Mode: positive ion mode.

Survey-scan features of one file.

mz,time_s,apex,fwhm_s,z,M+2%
137.968,806,1.3e1,4,-,-
139.022,806,9.1e0,10,-,-
245.883,806,2.2e1,11,-,-
144.989,807,1.3e1,8,-,-
313.921,807,9.5e0,4,-,-
142.991,807,2.2e1,9,-,-
113.966,807,1.8e1,10,-,-
186.979,808,3.2e1,5,-,-
149.025,808,8.6e0,4,-,-
140.961,808,1.3e1,7,-,-
243.885,810,3.3e1,6,-,-
125.976,810,1.0e1,5,-,-
199.173,810,1.0e1,4,-,-
505.248,810,5.1e1,4,-,-
182.966,810,3.1e1,6,-,-
483.277,810,1.7e1,3,-,-
117.961,811,1.6e1,9,-,-
302.984,811,1.5e1,3,-,-
101.506,811,1.2e1,10,-,-
140.996,811,3.9e1,13,-,-
141.990,811,3.1e1,3,-,-
101.073,812,1.5e1,11,-,-
114.014,812,1.0e1,11,-,-
142.990,812,2.0e1,6,-,-
100.013,812,1.9e1,7,-,-
578.203,812,1.2e1,4,-,-
144.983,813,1.4e1,3,-,-
125.969,814,9.1e0,5,-,-
186.982,814,3.9e1,14,-,-
425.216,815,1.2e1,6,-,-
112.965,815,1.0e1,4,-,-
506.257,815,3.0e1,7,-,-
241.888,815,2.6e1,7,-,-
271.099,815,2.0e1,6,-,-
243.887,816,3.3e1,7,-,-
302.979,816,4.5e1,7,-,-
141.960,816,2.8e1,12,-,-
542.180,816,1.1e1,4,-,-
541.190,817,3.4e1,3,-,-
540.196,817,2.0e1,5,-,-
304.977,817,1.7e1,4,-,-
271.094,817,1.6e1,4,-,-
578.185,817,1.6e1,5,-,-
270.601,817,9.1e0,5,-,-
165.989,818,2.4e1,21,-,-
483.273,818,4.2e1,7,-,-
113.961,818,1.9e1,5,-,-
966.548,818,9.1e0,6,-,-
483.265,819,3.9e1,12,-,-
448.261,819,2.6e1,9,-,-
156.987,819,1.4e1,5,-,-
178.993,819,9.1e0,4,-,-
284.913,819,1.8e1,11,-,-
245.886,819,1.5e1,3,-,-
141.988,820,2.9e1,9,-,-
536.189,820,1.5e1,13,-,-
965.538,820,1.4e1,12,-,-
506.252,820,4.7e1,10,-,-
290.610,820,2.7e1,7,2,-
113.965,820,2.4e1,4,-,-
313.272,820,1.2e1,6,-,-
146.983,821,8.5e0,4,-,-
115.967,821,3.1e1,25,-,-
138.980,821,9.6e0,4,-,-
304.980,822,1.5e1,3,-,-
101.510,822,1.4e1,4,-,-
182.968,823,3.3e1,11,-,-
483.279,823,2.7e1,8,-,-
243.888,824,3.4e1,3,-,-
340.360,824,2.0e1,11,-,-
245.881,825,2.0e1,6,-,-
256.915,825,1.1e1,6,-,-
536.175,825,9.5e0,3,-,-
149.025,825,8.6e0,7,-,-
137.965,826,1.2e1,10,-,-
142.990,827,2.3e1,10,-,-
839.554,827,1.1e1,3,-,-
795.549,827,1.3e1,4,-,-
178.990,827,1.1e1,5,-,-
156.994,827,1.1e1,8,-,-
313.906,828,1.2e1,7,-,-
143.964,828,4.9e1,4,-,-
140.962,829,1.2e1,7,-,-
141.989,829,3.1e1,5,-,-
541.188,829,2.0e1,4,-,-
144.988,829,9.7e0,5,-,-
100.012,830,2.3e1,26,-,-
113.963,830,1.5e1,10,-,-
141.961,830,3.2e1,8,-,-
284.913,830,1.9e1,4,-,-
117.964,831,1.8e1,12,-,-
337.274,831,9.1e0,6,-,-
114.016,832,1.3e1,11,-,-
138.975,832,1.2e1,6,-,-
429.312,832,1.1e1,3,-,-
101.010,832,1.0e1,5,-,-
153.964,833,1.2e1,6,-,-
101.070,834,2.2e1,7,-,-
313.909,834,1.0e1,7,-,-
149.028,834,9.1e0,16,-,-
117.960,835,2.0e1,5,-,-
100.960,835,1.3e1,9,-,-
113.967,835,2.0e1,9,-,-
167.990,835,9.1e0,4,-,-
156.989,836,1.2e1,6,-,-
102.126,836,9.1e0,6,-,-
623.396,837,1.0e1,3,-,-
110.018,838,2.0e1,23,-,-
340.355,838,1.7e1,5,-,-
399.309,838,1.2e1,4,-,-
140.997,839,4.3e1,24,-,-
244.890,839,1.3e1,10,-,-
284.910,840,2.7e1,8,-,-
115.965,840,3.1e1,7,-,-
178.991,841,9.1e0,4,-,-
145.959,842,2.7e1,7,-,-
182.968,842,3.9e1,5,-,-
145.955,842,2.6e1,21,-,-
241.886,842,2.2e1,12,-,-
137.969,842,1.3e1,10,-,-
293.891,842,9.1e0,4,-,-
632.601,842,9.1e0,3,-,-
245.884,843,2.2e1,11,-,-
125.968,843,1.0e1,5,-,-
115.969,844,2.4e1,6,-,-
114.016,844,1.0e1,11,-,-
144.990,844,1.0e1,8,-,-
141.986,844,5.1e1,14,-,-
140.996,844,4.9e1,6,-,-
422.390,844,9.1e0,3,-,-
140.966,845,1.1e1,7,-,-
337.264,845,1.0e1,3,-,-
243.885,845,4.4e1,8,-,-
113.965,846,1.5e1,11,-,-
443.340,846,1.2e1,5,-,-
286.909,846,1.1e1,5,-,-
100.959,846,1.1e1,4,-,-
243.888,847,4.7e1,7,-,-
355.283,847,1.7e1,7,-,-
141.958,848,2.4e1,4,-,-
245.879,848,2.8e1,10,-,-
592.587,848,1.2e1,4,-,-
125.970,848,1.1e1,4,-,-
115.965,849,3.1e1,13,-,-
101.071,850,2.2e1,12,-,-
466.433,850,1.4e1,2,-,-
452.415,850,1.3e1,5,-,-
158.960,850,1.3e1,5,-,-
115.967,850,3.9e1,44,-,-
337.146,850,1.1e1,4,-,-
400.314,850,1.0e1,4,-,-
146.980,850,9.1e0,5,-,-
165.993,851,1.9e1,5,-,-
117.961,851,1.5e1,14,-,-
137.967,851,1.1e1,10,-,-
279.237,851,2.7e1,6,-,-
185.985,851,9.1e0,5,-,-
156.989,852,1.3e1,5,-,-
101.507,853,1.3e1,6,-,-
138.981,853,1.2e1,8,-,-
186.983,854,3.5e1,6,-,-
100.012,854,2.2e1,33,-,-
466.424,854,1.6e1,4,-,-
590.574,854,1.2e1,6,-,-
594.587,854,8.9e0,4,-,-
156.997,855,1.3e1,4,-,-
114.014,855,1.2e1,9,-,-
101.008,856,1.3e1,7,-,-
634.628,856,1.3e1,4,-,-
125.972,857,1.6e1,4,-,-
548.522,857,1.1e1,3,-,-
650.651,858,1.0e1,6,-,-
186.978,858,3.7e1,3,-,-
165.996,858,2.1e1,4,-,-
101.074,858,1.5e1,8,-,-
512.524,858,9.1e0,3,-,-
286.912,859,1.3e1,7,-,-
526.432,859,8.5e0,5,-,-
110.018,859,2.0e1,38,-,-
636.640,859,1.0e1,5,-,-
113.966,861,1.5e1,18,-,-
927.248,861,1.1e1,6,-,-
241.886,861,2.2e1,6,-,-
580.589,861,1.4e1,5,-,-
156.995,861,1.0e1,4,-,-
524.519,862,9.0e0,2,-,-
182.966,862,3.4e1,25,-,-
478.450,862,1.0e1,3,-,-
602.561,862,9.1e0,4,-,-
223.989,863,2.8e1,5,-,-
256.914,863,9.5e0,5,-,-
568.571,863,9.1e0,5,-,-
622.624,863,1.3e1,4,-,-
487.347,863,1.3e1,4,-,-
552.554,863,1.3e1,4,-,-
522.502,864,8.7e0,5,-,-
540.418,864,1.2e1,3,-,-
554.580,864,1.1e1,3,-,-
443.333,865,2.0e1,9,-,-
618.592,865,1.6e1,9,-,-
144.986,865,2.1e1,13,-,-
101.967,865,1.0e1,5,-,-
594.602,866,1.6e1,7,-,-
492.451,867,1.1e1,6,-,-
620.602,867,9.1e0,7,-,-
516.460,867,9.1e0,4,-,-
137.968,868,1.1e1,7,-,-
482.461,868,1.0e1,7,-,-
648.633,868,1.0e1,2,-,-
125.974,868,1.0e1,8,-,-
544.485,868,9.1e0,6,-,-
284.914,869,2.2e1,10,-,-
596.623,869,1.2e1,8,-,-
506.463,869,1.5e1,7,-,-
564.554,869,1.5e1,6,-,-
590.561,869,1.2e1,9,-,-
538.533,869,1.1e1,4,-,-
566.559,870,1.5e1,9,-,-
608.616,870,1.3e1,3,-,-
548.521,870,1.3e1,4,-,-
554.572,870,1.2e1,4,-,-
574.532,870,1.2e1,7,-,-
271.091,870,9.1e0,4,-,-
678.664,870,9.1e0,3,-,-
562.536,870,1.3e1,3,-,-
553.551,870,1.0e1,5,-,-
504.467,870,9.1e0,5,-,-
634.632,871,1.2e1,4,-,-
145.959,871,3.0e1,5,-,-
508.491,871,1.9e1,3,-,-
244.890,871,1.4e1,7,-,-
142.993,872,2.5e1,33,-,-
480.458,872,1.8e1,6,-,-
532.478,872,1.2e1,3,-,-
536.515,873,1.3e1,3,-,-
137.964,873,1.3e1,8,-,-
449.257,873,1.0e1,6,-,-
674.654,873,9.1e0,3,-,-
552.555,873,1.6e1,4,-,-
606.597,873,1.3e1,14,-,-
616.570,873,1.0e1,7,-,-
622.632,873,9.1e0,6,-,-
223.991,874,2.3e1,6,-,-
624.655,874,1.0e1,3,-,-
284.910,874,3.1e1,9,-,-
245.885,874,2.7e1,15,-,-
564.548,874,1.2e1,3,-,-
144.985,874,1.2e1,5,-,-
494.472,875,1.4e1,6,-,-
313.914,875,1.2e1,4,-,-
715.185,875,1.1e1,3,-,-
165.994,875,2.1e1,11,-,-
560.503,875,1.3e1,4,-,-
244.887,875,1.2e1,5,-,-
537.182,875,1.0e1,3,-,-
466.439,876,1.5e1,7,-,-
457.310,876,1.2e1,7,-,-
286.913,876,2.4e1,10,-,-
639.154,876,1.8e1,4,-,-
532.488,876,1.5e1,6,-,-
554.560,876,1.4e1,7,-,-
578.176,877,1.1e1,4,-,-
498.507,877,9.1e0,4,-,-
494.466,877,1.2e1,3,-,-
534.512,877,1.1e1,4,-,-
178.991,877,9.1e0,10,-,-
271.096,878,1.9e1,10,-,-
602.553,878,1.2e1,4,-,-
124.965,878,9.1e0,5,-,-
478.440,878,9.1e0,4,-,-
542.567,878,9.1e0,6,-,-
507.269,878,1.1e1,4,-,-
618.596,878,9.3e0,5,-,-
504.458,878,9.2e0,5,-,-
496.490,879,1.9e1,10,-,-
636.635,879,1.3e1,4,-,-
594.595,879,1.3e1,4,-,-
574.543,879,1.1e1,6,-,-
553.541,879,9.9e0,3,-,-
634.627,879,1.6e1,3,-,-
113.966,879,1.2e1,3,-,-
602.578,880,1.2e1,3,-,-
490.455,880,9.1e0,3,-,-
506.261,880,2.9e1,14,-,-
452.405,880,1.1e1,6,-,-
540.201,881,1.7e1,13,-,-
101.071,881,2.3e1,24,-,-
468.456,881,1.2e1,3,-,-
391.291,881,9.7e0,4,-,-
482.472,882,2.0e1,5,-,-
550.533,882,1.7e1,6,-,-
138.980,882,1.4e1,2,-,-
567.566,882,1.2e1,3,-,-
637.308,882,3.5e1,5,-,-
182.965,882,3.1e1,7,-,-
480.452,882,1.8e1,4,-,-
512.520,882,1.6e1,7,-,-
506.480,883,1.9e1,4,-,-
590.557,883,1.2e1,7,-,-
510.499,883,1.7e1,6,-,-
290.611,883,1.3e1,5,-,-
524.529,883,1.2e1,8,-,-
690.694,883,9.1e0,8,-,-
229.140,883,8.6e0,6,-,-
466.267,884,4.2e1,15,-,-
566.571,884,2.4e1,13,-,-
542.205,884,1.1e1,3,-,-
563.541,884,9.1e0,4,-,-
642.604,884,9.1e0,4,-,-
540.193,884,2.0e1,7,-,-
522.496,884,1.9e1,4,-,-
554.557,884,1.5e1,5,-,-
688.663,884,1.1e1,5,-,-
142.989,885,2.3e1,8,-,-
480.461,885,1.8e1,5,-,-
138.974,885,1.3e1,3,-,-
101.506,885,1.1e1,7,-,-
617.590,885,9.1e0,7,-,-
590.569,885,1.8e1,2,-,-
536.515,885,1.3e1,6,-,-
582.583,885,1.2e1,5,-,-
270.596,885,1.2e1,7,-,-
241.887,886,1.9e1,14,-,-
538.536,886,1.8e1,4,-,-
650.669,886,1.4e1,3,-,-
636.640,886,1.4e1,4,-,-
186.980,886,3.5e1,11,-,-
660.636,886,1.2e1,2,-,-
495.484,886,1.1e1,3,-,-
250.859,886,9.1e0,6,-,-
552.550,887,2.5e1,7,-,-
534.501,887,2.0e1,8,-,-
609.619,887,1.5e1,4,-,-
101.012,887,1.4e1,3,-,-
644.614,887,1.2e1,5,-,-
674.644,887,1.0e1,7,-,-
620.614,887,2.2e1,4,-,-
482.476,887,1.8e1,3,-,-
284.916,888,3.0e1,9,-,-
520.478,888,2.5e1,4,-,-
156.990,888,1.2e1,12,-,-
596.601,888,1.2e1,3,-,-
117.958,888,1.2e1,3,-,-
558.487,888,1.0e1,4,-,-
547.505,888,1.0e1,9,-,-
113.964,888,9.1e0,3,-,-
522.502,888,2.3e1,6,-,-
141.986,889,4.8e1,6,-,-
284.911,889,4.1e1,3,-,-
588.545,889,1.7e1,6,-,-
532.493,889,1.6e1,3,-,-
496.480,889,1.5e1,9,-,-
484.471,889,1.1e1,5,-,-
564.548,889,2.8e1,5,-,-
540.551,889,2.2e1,7,-,-
510.491,889,2.2e1,3,-,-
634.626,889,1.9e1,5,1,-
632.630,889,1.8e1,3,-,-
658.633,889,1.3e1,3,-,-
125.972,889,9.1e0,4,-,-
580.584,890,2.3e1,5,-,-
618.594,890,2.1e1,3,-,-
574.545,890,1.9e1,4,-,-
604.578,890,1.9e1,8,-,-
466.438,890,1.3e1,4,-,-
636.655,890,1.2e1,4,-,-
290.611,890,1.1e1,9,-,-
183.966,890,9.1e0,3,-,-
622.642,890,1.9e1,5,-,-
498.502,890,1.8e1,7,-,-
100.960,890,1.5e1,8,-,-
369.264,890,1.5e1,2,-,-
595.602,890,1.4e1,5,-,-
245.885,891,4.0e1,5,-,-
520.487,891,2.0e1,2,-,-
449.257,891,2.0e1,12,-,-
286.909,891,1.9e1,12,-,-
453.785,891,1.6e1,4,-,-
140.961,891,1.4e1,4,-,-
158.963,891,1.1e1,4,-,-
590.565,891,2.0e1,4,-,-
715.200,891,1.6e1,6,-,-
538.532,892,3.1e1,5,-,-
270.099,892,3.0e1,7,-,-
522.498,892,2.2e1,5,-,-
610.627,892,2.2e1,5,-,-
271.093,892,1.9e1,5,-,-
602.556,892,1.8e1,7,-,-
546.510,892,1.5e1,6,-,-
672.650,892,1.3e1,6,-,-
564.556,892,2.5e1,5,-,-
554.553,892,2.3e1,5,-,-
598.628,892,1.5e1,5,-,-
685.124,892,1.3e1,8,-,-
525.528,892,1.3e1,5,-,-
167.989,892,1.2e1,5,-,-
672.631,892,1.0e1,6,-,-
113.519,892,8.9e0,5,-,-
636.643,893,2.8e1,4,-,-
562.525,893,2.8e1,7,-,-
